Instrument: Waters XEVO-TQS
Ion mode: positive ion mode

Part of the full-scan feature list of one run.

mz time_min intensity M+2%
835.186 9.49 3.5e7 -
835.506 9.49 2.5e7 -
835.890 9.49 2.3e7 -
831.730 9.51 1.0e8 -
833.010 9.51 8.7e7 -
831.538 9.51 8.4e7 -
834.098 9.51 6.9e7 -
834.674 9.51 4.4e7 -
834.994 9.51 4.0e7 -
834.930 9.51 3.9e7 -
835.122 9.51 3.5e7 -
835.314 9.51 3.0e7 -
835.378 9.51 2.8e7 -
835.442 9.51 2.6e7 -
835.634 9.51 2.2e7 -
831.922 9.52 1.1e8 -
832.050 9.52 1.0e8 -
831.986 9.52 1.0e8 -
831.858 9.52 1.0e8 -
832.114 9.52 9.8e7 -
832.178 9.52 9.5e7 -
832.562 9.52 9.0e7 -
831.602 9.52 9.0e7 -
832.946 9.52 8.9e7 -
832.882 9.52 8.9e7 -
832.626 9.52 8.8e7 -
832.242 9.52 8.8e7 -
832.818 9.52 8.8e7 -
832.690 9.52 8.8e7 -
832.498 9.52 8.8e7 -
832.306 9.52 8.7e7 -
832.434 9.52 8.7e7 -
832.754 9.52 8.6e7 -
833.074 9.52 8.0e7 -
833.138 9.52 7.9e7 -
831.474 9.52 7.9e7 -
833.842 9.52 7.6e7 -
833.778 9.52 7.6e7 -
833.202 9.52 7.5e7 -
834.034 9.52 7.4e7 -
833.522 9.52 7.4e7 -
833.650 9.52 7.3e7 -
833.330 9.52 7.3e7 -
833.458 9.52 7.2e7 -
833.586 9.52 7.2e7 -
833.906 9.52 7.0e7 -
833.266 9.52 6.8e7 -
834.162 9.52 6.4e7 -
831.410 9.52 6.2e7 -
834.226 9.52 5.5e7 -
834.354 9.52 5.4e7 -
834.418 9.52 4.8e7 -
834.482 9.52 4.4e7 -
834.866 9.52 4.3e7 -
831.346 9.52 4.3e7 -
834.802 9.52 3.7e7 -
835.250 9.52 3.3e7 -
835.762 9.52 2.5e7 -
835.570 9.52 2.2e7 -
831.282 9.52 2.2e7 -
834.738 9.54 4.2e7 -
835.826 9.54 2.4e7 -
570.707 9.68 3.0e7 -
570.835 9.68 2.3e7 -
570.451 9.70 4.1e7 -
570.579 9.70 3.7e7 -
570.643 9.70 3.4e7 -
570.003 9.70 3.1e7 -
569.939 9.70 2.7e7 -
570.771 9.70 2.5e7 -
570.067 9.72 3.2e7 -
536.333 10.55 3.2e7 -
537.101 10.60 2.7e7 -
610.265 10.69 6.7e7 -
609.561 10.72 6.4e7 -
611.481 10.72 3.7e7 -
610.841 10.76 5.2e7 -
609.753 10.79 7.8e7 -
610.777 10.79 5.2e7 -
612.505 10.79 2.2e7 -
536.909 10.83 2.7e7 -
536.653 10.83 2.3e7 -
536.205 10.85 4.0e7 -
610.393 10.87 6.1e7 -
535.949 10.87 4.5e7 -
536.077 10.87 4.5e7 -
535.821 10.87 4.4e7 -
535.629 10.87 4.0e7 -
536.397 10.87 2.7e7 -
612.441 10.87 2.5e7 -
537.165 10.88 2.3e7 -
610.713 10.95 5.2e7 -
536.013 10.97 4.6e7 -
609.369 10.97 2.9e7 -
612.377 10.99 2.7e7 -
536.589 10.99 2.4e7 -
609.497 11.01 5.5e7 -
611.353 11.02 4.0e7 -
535.885 11.04 4.4e7 -
535.757 11.04 4.3e7 -
536.973 11.04 2.7e7 -
535.437 11.04 2.5e7 -
536.141 11.06 4.3e7 -
535.693 11.06 4.2e7 -
536.781 11.08 2.5e7 -
536.845 11.11 2.6e7 -
535.565 11.17 3.6e7 -
536.461 11.18 2.7e7 -
536.717 11.18 2.5e7 -
537.229 11.18 2.2e7 -
537.037 11.29 2.6e7 -
535.501 11.34 3.0e7 -
536.525 11.36 2.4e7 -
158.063 12.79 2.3e7 -
158.127 12.81 2.3e7 -
180.599 12.82 2.3e7 -
157.935 12.93 2.4e7 -
157.999 12.93 2.3e7 -
157.807 12.93 2.2e7 -
157.871 13.32 2.3e7 -
